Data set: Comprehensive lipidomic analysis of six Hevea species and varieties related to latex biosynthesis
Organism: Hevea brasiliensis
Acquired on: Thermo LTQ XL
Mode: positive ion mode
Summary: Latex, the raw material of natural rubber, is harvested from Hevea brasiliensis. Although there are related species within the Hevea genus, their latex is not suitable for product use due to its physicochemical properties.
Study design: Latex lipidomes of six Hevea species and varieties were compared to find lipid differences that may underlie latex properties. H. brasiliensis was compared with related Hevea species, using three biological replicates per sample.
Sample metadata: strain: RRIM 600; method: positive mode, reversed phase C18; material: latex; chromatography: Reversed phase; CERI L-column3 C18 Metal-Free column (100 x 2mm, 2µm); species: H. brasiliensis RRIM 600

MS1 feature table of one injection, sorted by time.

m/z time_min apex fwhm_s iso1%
1260.6 29.56 6.7e3 122 -
884.3 29.63 2.4e4 215 -
1079.3 29.63 2.0e4 182 62
685.6 29.63 7.3e3 53 -
445.1 29.63 6.6e3 178 -
413.3 29.77 2.4e4 69 -
1499.3 29.77 2.2e4 16 118
927.2 29.83 1.7e4 178 -
1237.1 29.90 2.2e4 16 80
1003.3 29.97 3.2e4 110 -
1249.2 29.97 9.0e3 28 84
1247.1 29.97 6.5e3 16 95
1569.4 30.10 1.2e4 16 -
209.1 30.10 6.9e3 73 -
1004.3 30.24 1.9e4 37 54
429.1 30.24 6.9e3 91 -
697.2 30.31 1.4e4 69 -
341.1 30.71 7.1e3 33 -
791.3 30.78 1.6e4 28 -
705.6 30.92 7.3e3 33 59
813.2 31.01 6.5e3 28 58
519.2 31.04 1.0e4 27 48
468.8 31.16 2.6e4 6 -
513.8 31.16 1.1e4 5 -
408.8 31.16 1.0e4 5 -
573.9 31.16 6.5e3 7 -
330.8 31.20 6.6e3 8 -
355.1 31.22 7.3e3 49 -
519.2 31.24 8.7e3 20 -
359.0 31.26 7.4e3 167 -
468.8 31.31 4.7e4 6 -
226.9 31.40 6.3e3 27 -
513.8 31.42 9.6e4 19 -
404.8 31.42 6.5e4 10 -
466.8 31.42 4.3e4 19 -
468.8 31.52 1.6e5 9 -
449.8 31.52 3.2e4 19 -
663.5 31.59 8.2e3 19 -
468.8 31.93 7.4e3 3 -
355.1 32.26 6.8e3 56 -
355.1 33.43 7.3e3 28 -
355.1 34.12 7.2e3 55 -
355.1 34.76 6.4e3 4 -
